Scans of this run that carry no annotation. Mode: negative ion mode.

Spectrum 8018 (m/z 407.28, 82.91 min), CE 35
# mz,I
310.97,30
329.45,49
343.36,143
361.14,47
389.29,999
390.08,15

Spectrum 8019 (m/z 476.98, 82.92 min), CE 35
# mz,I
393.12,999
405.37,33
413.05,736
430.51,61
431.60,31
432.65,91
449.77,32
458.36,49
459.21,108
461.54,41

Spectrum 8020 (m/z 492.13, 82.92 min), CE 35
# mz,I
247.98,27
407.80,53
445.40,266
446.25,46
447.51,49
454.24,393
455.25,308
456.21,999
473.25,61
474.07,58

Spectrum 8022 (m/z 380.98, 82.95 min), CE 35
# mz,I
119.01,338
169.00,690
312.97,276
334.75,688
335.43,362
337.38,706
344.94,373
362.53,999
363.24,989
364.15,331

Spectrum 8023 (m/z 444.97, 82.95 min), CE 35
# mz,I
354.35,14
356.35,15
381.04,999
387.67,12
388.47,38
399.29,40
400.90,13
427.06,40

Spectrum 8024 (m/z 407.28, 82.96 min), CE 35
# mz,I
310.97,29
325.33,19
329.40,59
343.28,154
345.40,12
361.10,69
363.13,13
389.34,999

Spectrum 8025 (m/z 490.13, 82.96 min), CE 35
# mz,I
341.16,39
415.46,24
443.18,18
444.11,36
445.40,18
452.41,18
453.68,26
454.31,999
471.21,32
472.24,56

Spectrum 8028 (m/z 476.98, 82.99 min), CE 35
# mz,I
393.11,999
413.14,558
432.26,31
440.68,14
457.18,15
458.45,27
459.36,35
461.47,19
462.54,26
463.27,16

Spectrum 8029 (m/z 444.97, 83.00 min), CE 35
# mz,I
240.46,14
353.39,11
381.06,999
388.35,30
398.95,16
401.11,38
426.33,18
427.34,28
437.07,12

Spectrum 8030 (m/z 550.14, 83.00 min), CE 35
# mz,I
201.96,172
219.80,847
294.10,144
454.37,999
487.66,86
505.46,94
514.11,284
531.36,107
532.23,309
533.02,117

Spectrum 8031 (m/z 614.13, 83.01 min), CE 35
# mz,I
531.45,182
541.26,156
543.49,146
558.85,174
568.01,346
569.76,178
578.37,188
595.57,999
604.53,241
613.96,212

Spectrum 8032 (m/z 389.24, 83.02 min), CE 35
# mz,I
173.12,30
185.28,22
191.10,41
331.16,21
343.10,93
344.91,23
361.45,14
371.29,999
372.30,123
373.34,93

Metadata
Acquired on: LTQ-FT (Thermo Fisher Scientific)
This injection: blank or medium control
Study: LC-MS analysis of parsley
